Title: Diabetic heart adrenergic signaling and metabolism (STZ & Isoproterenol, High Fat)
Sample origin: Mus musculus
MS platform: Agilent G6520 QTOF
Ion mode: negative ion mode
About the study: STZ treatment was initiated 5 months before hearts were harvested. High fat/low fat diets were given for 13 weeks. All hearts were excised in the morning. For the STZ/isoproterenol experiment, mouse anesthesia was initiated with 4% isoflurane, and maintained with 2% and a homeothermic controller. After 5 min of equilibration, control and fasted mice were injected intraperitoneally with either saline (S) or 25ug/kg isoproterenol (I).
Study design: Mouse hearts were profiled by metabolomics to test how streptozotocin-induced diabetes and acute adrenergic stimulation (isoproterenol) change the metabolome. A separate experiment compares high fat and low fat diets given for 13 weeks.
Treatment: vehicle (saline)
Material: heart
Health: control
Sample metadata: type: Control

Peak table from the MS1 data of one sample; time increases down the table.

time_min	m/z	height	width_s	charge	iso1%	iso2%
28.49	644.480	8.7e2	50	-	-	-
28.52	461.733	1.2e3	21	-	-	-
28.52	858.490	8.9e2	50	-	-	-
28.52	380.958	8.7e2	26	-	-	-
28.54	802.528	8.9e2	23	-	-	-
28.54	262.996	8.7e2	12	-	-	-
28.56	838.505	8.7e2	52	-	-	-
28.59	1187.710	1.9e3	109	-	-	-
28.59	750.512	1.0e3	100	-	-	-
28.59	227.191	9.4e2	13	-	-	-
28.59	780.470	8.3e2	16	-	-	-
28.61	698.152	1.5e3	42	-	-	-
28.61	592.845	1.2e3	52	-	-	-
28.61	280.221	1.0e3	7	-	-	-
28.62	832.262	1.0e3	32	-	-	-
28.62	784.465	8.6e2	79	-	-	-
28.64	656.552	9.8e2	41	-	-	-
28.66	331.254	4.3e3	76	1	32	-
28.66	661.178	1.3e3	30	-	-	-
28.66	369.227	8.9e2	28	-	-	-
28.67	593.348	1.0e3	71	-	-	-
28.69	776.527	3.6e3	111	-	-	-
28.69	696.154	2.9e3	41	-	-	-
28.71	461.237	2.0e3	35	-	-	-
28.71	521.086	9.6e2	8	-	-	-
28.74	659.176	3.9e3	32	-	-	-
28.74	367.230	2.1e3	69	1	26	-
28.76	285.087	8.4e2	13	-	-	-
28.77	938.972	1.1e3	80	-	-	-
28.79	660.178	2.1e3	29	-	-	-
28.81	749.501	1.4e3	86	-	-	-
28.82	697.151	2.9e3	44	-	-	-
28.86	846.477	1.2e3	10	-	-	-
28.87	592.343	1.5e3	98	-	-	-
28.87	802.519	1.1e3	24	-	-	-
28.89	907.230	8.5e2	35	-	-	-
28.91	709.203	2.0e3	26	1	54	56
28.92	673.228	1.7e3	24	1	45	32
28.92	461.243	9.1e2	10	-	-	-
28.94	282.239	8.4e2	27	-	-	-
28.96	327.216	1.0e3	9	-	-	-
28.97	247.033	8.4e2	18	-	-	-
28.99	784.459	9.9e2	17	-	-	-
28.99	699.459	8.9e2	33	-	-	-
28.99	853.247	8.9e2	21	-	-	-
28.99	821.443	8.7e2	30	-	-	-
28.99	711.915	8.4e2	102	-	-	-
29.01	198.943	1.4e3	14	-	-	-
29.01	289.047	1.2e3	89	-	-	-
29.01	336.884	8.9e2	18	-	-	-
29.04	791.540	1.4e3	13	-	-	-
29.04	644.480	1.3e3	78	-	-	-
29.06	592.844	1.1e3	17	-	-	-
29.09	846.488	1.0e3	12	-	-	-
29.11	194.897	8.5e2	15	-	-	-
29.12	802.507	9.0e2	7	-	-	-
29.12	521.092	8.8e2	18	-	-	-
29.12	407.142	8.1e2	20	-	-	-
29.19	820.540	1.4e3	56	-	-	-
29.24	820.440	1.4e3	93	-	-	-
29.25	749.496	1.2e3	38	-	-	-
29.25	938.969	9.6e2	209	-	-	-
29.27	336.881	1.0e3	14	-	-	-
29.27	780.473	1.0e3	38	-	-	-
29.29	791.530	1.5e3	14	-	-	-
29.29	521.086	8.5e2	35	-	-	-
29.30	259.910	1.0e3	19	-	-	-
29.34	241.204	8.7e2	99	-	-	-
29.35	784.463	1.2e3	60	-	-	-
29.35	208.061	8.5e2	72	-	-	-
29.35	769.468	8.5e2	10	-	-	-
29.37	820.519	2.0e3	9	-	-	-
29.37	846.467	1.4e3	12	-	-	-
29.40	380.961	1.0e3	90	-	-	-
29.42	593.348	1.0e3	29	-	-	-
29.42	857.478	8.8e2	10	-	-	-
29.45	849.514	8.5e2	17	-	-	-
29.47	465.108	1.5e3	56	-	-	-
29.47	821.541	1.1e3	27	-	-	-
29.49	795.529	1.1e3	61	-	-	-
29.49	844.527	1.1e3	55	-	-	-
29.49	847.480	8.0e2	25	-	-	-
29.52	826.575	8.3e2	75	-	-	-
29.54	329.274	2.5e3	74	1	34	-
29.54	820.529	2.2e3	7	-	-	-
29.55	890.531	7.9e2	39	-	-	-
29.57	865.549	3.2e3	184	-	-	-
29.57	791.527	1.8e3	24	-	-	-
29.57	846.472	1.4e3	9	-	-	-
29.59	389.293	1.3e3	78	-	-	-
29.60	848.508	1.8e3	22	-	-	-
29.60	872.521	1.1e3	16	-	-	-
29.60	289.047	9.3e2	17	-	-	-
29.62	592.343	1.4e3	12	-	-	-
29.62	820.437	1.3e3	9	-	-	-
29.64	825.574	1.3e3	70	-	-	-
29.64	636.189	8.4e2	24	-	-	-
29.67	116.956	1.2e3	124	-	-	-
29.67	247.038	8.3e2	7	-	-	-
29.67	822.439	8.1e2	11	-	-	-
29.69	832.257	2.1e3	47	-	-	-
29.69	443.114	1.4e3	98	-	-	-
29.70	821.531	1.1e3	11	-	-	-
29.70	257.914	1.1e3	22	-	-	-
29.72	796.284	1.1e3	45	1	39	-
29.72	227.190	8.2e2	22	-	-	-
29.74	176.036	1.4e3	160	-	-	-
29.75	794.283	4.2e3	35	-	-	-
29.77	750.502	9.1e2	12	1	49	-
29.79	802.511	1.3e3	9	-	-	-
29.80	766.500	8.5e2	39	-	-	-
29.82	795.283	2.4e3	38	-	-	-
29.83	833.258	1.1e3	42	-	-	-
29.88	833.555	2.1e3	152	-	-	-
29.90	593.347	8.0e2	58	-	-	-
29.92	465.112	1.2e3	9	-	-	-
29.92	232.913	1.1e3	68	-	-	-
29.92	289.044	9.5e2	9	-	-	-
29.93	208.060	8.9e2	61	-	-	-
29.93	336.885	8.8e2	73	-	-	-
29.95	1159.956	9.3e2	207	-	-	-
29.97	787.484	8.5e2	22	-	-	-
29.98	275.095	9.2e2	54	-	-	-
30.02	995.980	1.5e3	201	-	-	-
30.02	958.205	8.2e2	12	-	-	-
30.07	846.491	1.4e3	30	-	-	-
30.07	872.533	1.3e3	32	-	-	-
30.07	422.215	1.1e3	22	-	-	-
30.07	845.527	8.7e2	20	-	-	-
30.10	780.473	1.2e3	50	-	-	-
30.12	289.047	1.2e3	51	-	-	-
30.12	769.481	1.0e3	48	-	-	-
30.13	194.928	8.3e2	10	-	-	-
30.17	592.340	1.3e3	50	-	-	-
30.17	259.909	8.7e2	60	-	-	-
30.17	789.963	8.1e2	17	-	-	-
30.18	247.036	9.8e2	27	-	-	-
30.18	282.240	8.8e2	34	-	-	-
30.20	866.550	1.3e3	171	-	-	-
30.20	777.448	8.9e2	11	-	-	-
30.20	232.909	8.9e2	10	-	-	-
30.22	832.552	3.5e3	168	-	-	-
30.23	846.509	1.5e3	14	-	-	-
30.23	146.020	1.1e3	89	-	-	-
30.25	912.539	8.6e2	62	1	55	-
30.28	284.256	8.8e2	23	-	-	-
30.30	120.031	9.1e2	36	-	-	-
30.32	838.522	1.2e3	54	-	-	-
30.32	480.950	8.2e2	13	-	-	-
30.33	872.536	1.3e3	8	-	-	-
30.33	285.086	9.8e2	59	-	-	-
30.33	847.519	8.2e2	29	-	-	-
30.33	422.212	8.1e2	19	-	-	-
30.35	779.462	2.6e3	148	-	-	-
30.35	331.254	1.5e3	214	-	-	-
30.35	828.521	8.6e2	18	-	-	-
30.38	890.536	1.7e3	73	1	40	-
30.40	812.508	2.4e3	72	-	-	-
30.40	889.226	8.9e2	27	-	-	-
30.42	802.515	1.1e3	36	-	-	-
30.45	407.141	1.0e3	125	-	-	-
30.46	769.491	1.3e3	35	-	-	-
30.46	901.543	1.2e3	75	-	-	-
30.46	262.993	8.1e2	14	-	-	-
30.48	257.913	1.2e3	56	-	-	-
30.48	592.347	9.8e2	13	-	-	-
30.50	247.034	1.3e3	12	-	-	-
30.50	442.119	1.1e3	29	-	-	-
30.51	780.475	1.2e3	34	1	55	-
30.58	248.962	1.4e3	170	-	-	-
30.58	723.476	8.5e2	26	-	-	-
30.60	592.338	1.2e3	6	-	-	-
30.61	814.511	1.2e3	99	-	-	-
30.63	750.511	1.2e3	81	-	-	-
30.63	744.530	8.8e2	37	-	-	-
30.65	275.094	8.8e2	35	-	-	-
30.66	112.045	8.8e2	19	-	-	-
30.68	802.526	9.7e2	28	-	-	-
30.70	900.541	3.2e3	69	-	-	-
30.70	603.940	1.4e3	137	-	-	-
30.70	600.215	1.3e3	244	-	-	-
30.70	592.346	1.1e3	10	-	-	-
30.71	284.254	8.1e2	33	-	-	-
30.75	805.474	1.0e3	10	-	-	-
30.75	519.092	9.5e2	44	-	-	-
30.76	465.109	1.2e3	33	-	-	-
30.78	227.189	8.0e2	16	-	-	-
30.80	769.501	1.6e3	17	-	-	-
30.80	391.275	8.1e2	5	-	-	-
30.85	847.536	1.3e3	22	-	-	-
30.85	776.520	1.2e3	24	-	-	-
30.88	257.915	8.8e2	19	-	-	-
30.90	805.465	1.2e3	73	-	-	-
30.93	592.342	1.1e3	12	-	-	-
30.95	146.022	1.1e3	9	-	-	-
30.98	769.499	1.4e3	7	-	-	-
31.00	227.189	8.7e2	11	-	-	-
31.00	1025.331	8.3e2	22	-	-	-
31.00	745.477	8.0e2	6	-	-	-
31.01	793.548	2.0e3	156	-	-	-
